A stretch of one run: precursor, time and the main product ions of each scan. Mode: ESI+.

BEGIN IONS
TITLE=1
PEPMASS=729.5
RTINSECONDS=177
319.2 999
320.3 112
401.2 625
402.3 105
411.2 935
412.2 226
519.4 352
528.4 40
529.4 594
530.5 145
610.4 52
611.4 763
612.4 163
711.6 166
END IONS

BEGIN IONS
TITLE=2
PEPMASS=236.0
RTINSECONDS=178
109.9 79
117.9 999
119.0 51
131.9 65
162.0 74
166.0 143
207.0 108
END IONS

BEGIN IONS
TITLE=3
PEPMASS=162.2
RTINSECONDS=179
83.0 76
94.9 112
118.0 105
133.1 75
135.0 999
136.0 44
145.0 473
146.0 74
END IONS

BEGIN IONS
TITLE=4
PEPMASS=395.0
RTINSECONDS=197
161.1 63
175.1 60
232.3 46
238.1 270
239.1 195
240.1 43
252.2 187
253.2 130
362.3 75
377.4 83
378.3 124
379.3 999
380.3 202
END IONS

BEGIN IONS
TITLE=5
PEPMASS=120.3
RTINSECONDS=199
57.9 295
58.9 999
59.9 309
74.0 367
101.9 775
103.1 47
END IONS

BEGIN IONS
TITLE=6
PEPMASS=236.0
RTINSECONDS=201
110.0 79
118.1 999
132.0 51
162.0 95
165.9 175
207.0 108
END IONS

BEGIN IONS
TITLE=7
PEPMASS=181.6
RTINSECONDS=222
119.0 528
125.0 82
136.0 297
137.0 80
139.1 53
153.1 69
154.0 184
155.1 81
160.6 382
163.1 152
164.1 169
164.9 999
169.2 100
169.8 60
END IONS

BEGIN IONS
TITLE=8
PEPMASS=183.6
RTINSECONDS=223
109.0 135
137.0 61
138.0 133
155.0 62
164.9 999
166.0 280
171.5 43
174.3 80
END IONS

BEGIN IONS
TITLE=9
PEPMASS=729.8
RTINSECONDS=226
319.2 999
320.3 116
401.2 669
402.3 146
411.3 974
412.3 201
519.4 329
529.4 608
530.5 151
610.4 69
611.4 781
612.4 184
711.6 169
712.6 58
END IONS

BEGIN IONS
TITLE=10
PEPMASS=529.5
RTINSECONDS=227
201.1 342
329.3 723
330.5 119
411.2 999
412.4 147
END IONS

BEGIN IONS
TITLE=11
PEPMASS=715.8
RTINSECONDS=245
319.3 994
320.3 137
397.2 999
398.2 197
401.3 636
402.3 118
515.4 622
516.4 143
519.5 137
597.4 820
598.4 179
697.3 62
END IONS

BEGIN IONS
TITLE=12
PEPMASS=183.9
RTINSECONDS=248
109.0 105
125.0 41
137.1 46
138.0 131
155.1 74
165.0 999
165.9 307
167.0 47
174.3 59
END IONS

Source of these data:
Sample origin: Streptomyces coelicolor
Mass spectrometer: LTQ FT
Preparation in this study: nanoDESI-MS directly from colonies on agar; polar and non-polar extraction solvents; LTQ FT instrument.
This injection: strain: M145; treatment: untreated control; material: colony on agar
Data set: Streptomyces coelicolor vs. bacterial signaling molecules
Accession: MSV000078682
